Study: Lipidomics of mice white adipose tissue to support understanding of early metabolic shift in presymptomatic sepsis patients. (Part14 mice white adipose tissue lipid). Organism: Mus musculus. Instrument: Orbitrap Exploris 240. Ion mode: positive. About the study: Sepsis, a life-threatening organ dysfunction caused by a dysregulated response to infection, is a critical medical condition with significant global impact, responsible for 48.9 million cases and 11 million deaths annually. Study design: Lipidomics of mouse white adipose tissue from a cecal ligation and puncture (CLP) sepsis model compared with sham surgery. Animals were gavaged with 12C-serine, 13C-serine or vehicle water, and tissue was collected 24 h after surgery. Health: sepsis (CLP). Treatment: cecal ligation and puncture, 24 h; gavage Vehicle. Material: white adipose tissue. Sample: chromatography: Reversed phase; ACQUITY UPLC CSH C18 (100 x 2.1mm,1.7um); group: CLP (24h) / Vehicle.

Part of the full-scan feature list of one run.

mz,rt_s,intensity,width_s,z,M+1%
341.089,45,2.6e6,4,-,-
227.452,45,1.5e6,4,-,-
310.026,45,1.4e6,3,-,-
325.026,45,1.2e6,3,-,-
431.206,45,1.1e6,5,-,-
353.089,45,8.7e5,6,-,-
223.064,46,2.8e6,3,-,-
585.338,46,2.1e6,3,-,-
483.248,46,1.7e6,4,-,-
737.355,46,1.6e6,4,-,-
279.123,46,1.6e6,5,-,-
516.112,47,2.2e6,3,-,-
516.296,47,2.2e6,4,-,-
725.469,47,1.9e6,3,-,-
736.354,47,1.8e6,5,-,-
546.270,47,1.7e6,3,-,-
540.029,47,1.3e6,10,-,-
463.278,47,1.1e6,5,-,-
457.222,47,1.3e6,3,-,-
486.265,47,1.0e6,3,-,-
499.806,47,9.3e5,3,-,-
367.104,48,2.7e6,4,1,17
530.311,48,2.5e6,3,1,42
458.289,48,1.3e6,3,-,-
385.201,48,1.2e6,3,-,-
502.280,48,8.2e5,3,-,-
220.098,48,5.7e5,2,-,-
599.390,48,4.1e5,5,-,-
295.101,48,2.5e6,5,-,-
357.023,48,1.1e6,3,-,-
429.227,48,1.1e6,4,-,-
476.266,48,6.0e5,3,-,-
398.050,48,4.3e5,3,-,-
578.374,49,1.2e6,10,-,-
455.785,49,6.6e5,4,-,-
390.219,49,6.3e5,3,-,-
867.559,49,5.6e5,8,-,-
755.469,50,9.8e5,5,1,45
355.070,50,8.8e5,5,1,27
279.102,50,7.4e5,3,-,-
786.202,50,7.0e5,3,-,-
251.070,50,5.8e5,3,-,-
288.290,50,5.2e5,6,-,-
515.366,50,4.9e5,3,-,-
810.042,50,4.9e5,6,-,-
494.022,50,4.8e5,3,-,-
910.563,50,4.8e5,4,1,63
405.775,50,4.1e5,6,-,-
335.133,50,2.3e6,5,1,17
471.340,50,9.7e5,4,2,34
381.120,50,9.1e5,4,-,-
493.353,50,7.3e5,4,2,55
496.020,50,6.7e5,3,-,-
924.647,50,3.9e5,4,-,-
868.516,50,3.8e5,5,-,-
472.306,51,2.4e6,3,1,25
399.217,51,1.2e6,3,1,25
449.327,51,8.3e5,5,2,62
880.620,51,6.5e5,5,1,52
407.136,51,5.8e5,8,1,29
469.292,51,5.7e5,3,-,-
444.275,51,4.8e5,7,1,30
253.180,51,4.4e5,3,-,-
397.054,51,4.1e5,4,-,-
558.421,51,3.3e5,6,-,-
726.385,51,3.2e5,4,1,46
424.234,52,3.1e6,3,1,29
307.032,52,1.6e6,4,1,16
836.594,52,1.3e6,5,1,40
427.314,52,8.5e5,5,2,55
209.154,52,4.3e5,3,-,-
348.059,52,4.2e5,5,-,-
204.072,52,3.6e5,3,-,-
329.154,52,3.3e5,3,-,-
209.096,52,3.1e5,5,-,-
563.364,52,3.0e5,6,-,-
452.322,52,3.2e6,4,1,22
792.568,52,2.1e6,5,1,45
414.228,52,1.6e6,3,1,37
551.136,52,1.3e6,3,1,33
283.126,52,1.3e6,5,1,16
533.286,52,1.0e6,4,1,40
460.197,52,9.8e5,4,1,26
477.223,52,8.2e5,4,-,-
521.991,52,7.2e5,5,3,50
508.384,52,5.8e5,3,1,29
442.259,52,5.6e5,3,-,-
405.301,52,5.4e5,5,2,55
505.254,52,4.1e5,4,-,-
457.277,52,3.6e5,3,-,-
480.352,52,3.6e5,3,-,-
396.788,52,3.0e5,5,-,-
514.395,52,2.9e5,6,-,-
748.542,53,3.5e6,5,1,40
339.153,53,1.9e6,6,1,24
297.082,53,1.4e6,3,1,20
331.217,53,1.1e6,4,1,26
427.264,53,6.6e5,7,3,92
225.043,53,5.8e5,4,-,-
225.060,53,4.8e5,4,-,-
